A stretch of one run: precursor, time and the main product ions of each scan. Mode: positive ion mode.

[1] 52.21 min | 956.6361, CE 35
940.042:3215
913.734:2571
897.200:3401
892.907:1968
865.132:2091
847.257:2885
840.626:7485
785.444:2839
773.135:5522
708.793:2763
704.228:3484
700.039:4631
683.271:7216
662.458:2318
657.571:1983
627.097:3108
615.267:9999
597.554:4714
499.475:3662
371.407:3471
364.885:6249
364.193:4748

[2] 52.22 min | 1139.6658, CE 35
1121.553:3867
1082.599:394
1081.547:9999
1010.470:413

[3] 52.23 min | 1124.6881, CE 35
1106.638:2193
1105.767:925
1096.732:356
1067.479:337
1066.579:9999
1065.551:3261
1038.683:319
995.570:629

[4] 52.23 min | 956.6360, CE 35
937.487:7792
917.496:2563
897.858:2191
892.553:797
832.914:1511
794.597:1719
700.606:9286
663.495:2971
616.416:3005
615.384:9965
597.438:9999
580.854:5478
578.824:1715
517.500:5039
513.778:1776
487.421:3857
483.487:1507
267.897:2339

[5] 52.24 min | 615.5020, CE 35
597.445:9999
579.580:463
559.424:836
545.523:673
541.457:1960
531.496:660
523.441:2973
517.509:749
505.393:1189
503.491:481
491.357:801
489.286:497
477.426:531
429.448:363
421.392:393
403.402:377
371.358:386
339.251:569
337.310:931
333.354:441
261.086:497
241.292:536

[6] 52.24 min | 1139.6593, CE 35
1121.554:3779
1111.505:336
1082.544:423
1081.485:9999
1010.472:381

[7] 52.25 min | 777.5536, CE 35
759.390:5732
705.395:1218
703.467:1197
690.988:1302
688.593:1017
649.604:2588
615.404:5346
605.431:1348
601.582:1814
575.666:972
553.603:9999
521.290:1142
503.727:1112
502.307:2315
481.244:1337
479.321:1863
478.495:1832
463.109:1280
375.331:1029
339.211:2251
291.306:1471
265.185:1288

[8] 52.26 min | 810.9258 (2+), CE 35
1222.572:449
1221.514:608
1165.528:1053
1164.528:1714
1066.449:370
1065.473:649
994.471:447
801.728:329
794.090:332
793.143:555
788.096:2021
737.377:844
736.558:9999
727.744:572
722.610:1412
680.524:2639
679.841:2925
666.584:759
665.784:666

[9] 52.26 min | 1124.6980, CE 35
1106.645:2104
1105.836:491
1096.637:388
1067.607:427
1066.593:9999
1065.566:1922
1038.592:449
995.673:695

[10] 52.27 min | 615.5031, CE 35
597.412:9999
579.600:490
559.465:1003
545.361:740
541.497:2262
531.356:911
523.491:2624
517.432:1166
505.491:1366
503.440:1037
491.412:854
489.423:556
477.379:490
449.311:597
431.359:600
407.432:537
403.417:501
339.341:799
337.350:929
335.360:893
261.259:612
259.279:465

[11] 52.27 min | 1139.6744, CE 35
1121.529:3820
1082.639:371
1081.532:9999
1010.500:372

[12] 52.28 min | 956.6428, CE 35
942.704:514
938.776:1693
926.291:1864
924.513:763
910.320:386
897.300:482
862.861:1316
851.727:311
846.491:604
789.487:3359
786.398:311
704.468:454
687.730:743
663.985:831
660.404:665
615.280:9999
602.220:1387
597.440:886
582.080:1246
526.203:792
493.040:964
385.301:570

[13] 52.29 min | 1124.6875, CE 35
1106.642:2607
1105.622:1428
1096.630:380
1066.604:9999
1065.574:6347
1038.580:432
995.569:738
994.578:509

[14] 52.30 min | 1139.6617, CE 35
1121.590:4021
1081.515:9999
1010.405:388

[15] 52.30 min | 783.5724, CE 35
760.510:2129
743.785:1404
724.518:1835
723.249:2929
615.275:2905
595.027:1990
589.598:1444
558.869:3149
558.066:2790
554.368:3213
553.449:4726
520.627:8300
519.824:3835
503.394:5737
502.449:9999
495.544:1256
476.291:1344
463.451:1697
421.267:1301
403.073:1446
395.245:2531
322.986:1599

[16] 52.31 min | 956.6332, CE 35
883.682:2458
866.814:1005
855.716:1235
841.476:1562
830.009:3342
815.121:1634
803.237:1866
712.198:1960
694.332:952
667.662:3122
661.415:1572
616.587:1096
615.510:9999
597.258:3164
581.311:959
531.605:2312
455.188:2724
445.687:1832
444.022:1284
438.291:3952
335.215:798
265.985:959

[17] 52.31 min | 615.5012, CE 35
597.513:9999
579.415:551
559.433:838
557.602:421
545.326:404
541.414:2159
531.526:1113
523.490:2800
517.346:594
505.487:1009
503.331:766
491.324:443
489.438:543
477.450:445
475.521:392
449.325:506
417.411:395
377.353:401
357.334:450
339.389:544
337.401:645
259.161:374

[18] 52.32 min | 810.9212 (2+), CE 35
1222.515:502
1221.559:669
1165.444:916
1164.463:1745
1066.459:363
1065.423:734
994.377:454
793.817:389
793.077:738
788.088:1910
737.456:815
736.567:9999
727.708:415
723.147:760
722.428:831
680.992:337
680.063:4711
666.002:1187

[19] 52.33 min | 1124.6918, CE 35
1106.599:2768
1105.703:834
1096.566:323
1067.589:427
1066.655:9999
1065.722:4340
1038.637:392
995.567:759

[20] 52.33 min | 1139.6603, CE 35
1121.537:3713
1081.543:9999
1053.620:326
1010.541:377

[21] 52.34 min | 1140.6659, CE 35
1122.557:4118
1121.579:2446
1082.551:9999
1081.532:6747
1054.569:335
1011.586:398

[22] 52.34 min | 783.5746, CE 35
765.597:1960
711.435:1705
671.385:4082
657.177:2328
643.009:1471
600.242:3806
599.508:2118
589.926:4428
559.407:3693
553.976:2739
553.267:5043
528.828:1804
521.359:2313
520.449:3723
519.461:2162
503.431:9999
502.470:7001
500.522:2007
486.921:1717
478.360:1422
460.382:2522
413.435:2209

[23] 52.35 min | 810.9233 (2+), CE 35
1222.597:341
1221.488:756
1165.532:868
1164.521:1680
1066.459:363
1065.347:895
994.440:467
793.200:810
788.552:835
787.834:1099
737.445:1018
736.592:9999
727.800:749
722.618:1688
680.492:2563
679.756:3010
666.500:498
665.759:833

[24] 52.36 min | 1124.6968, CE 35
1106.592:2539
1105.793:475
1096.599:381
1067.485:473
1066.609:9999
1065.588:1864
1038.721:329
995.576:703

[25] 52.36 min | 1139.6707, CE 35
1121.575:3816
1081.541:9999
1010.539:390

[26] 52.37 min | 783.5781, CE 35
760.415:2272
756.581:1293
727.174:1361
709.780:5605
708.539:3930
685.442:1827
681.013:3210
615.626:1273
599.661:1091
598.319:1227
554.886:9999
553.755:3701
542.254:1028
521.368:4274
520.361:5639
505.600:1780
503.434:2030
502.431:7758
498.510:1688
471.814:3586
314.998:2098
275.004:1437

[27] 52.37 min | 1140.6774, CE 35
1122.620:3559
1121.667:1234
1082.584:9999
1081.586:2695
1011.649:356

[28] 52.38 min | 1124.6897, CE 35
1106.634:2561
1105.597:1308
1066.616:9999
1065.602:5825
1038.660:345
995.589:709
994.538:402

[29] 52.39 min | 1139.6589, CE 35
1121.609:3838
1082.492:398
1081.510:9999
1053.579:327
1010.527:477

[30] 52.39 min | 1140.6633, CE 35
1122.611:3603
1121.723:2120
1082.588:9999
1081.554:4438
1011.579:392

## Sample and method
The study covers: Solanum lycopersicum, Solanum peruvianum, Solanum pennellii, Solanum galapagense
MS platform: LTQ-FT (Thermo Fisher Scientific)
Run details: tissue: fruit; cultivar: LA1408; organism: Solanum galapagense
Title: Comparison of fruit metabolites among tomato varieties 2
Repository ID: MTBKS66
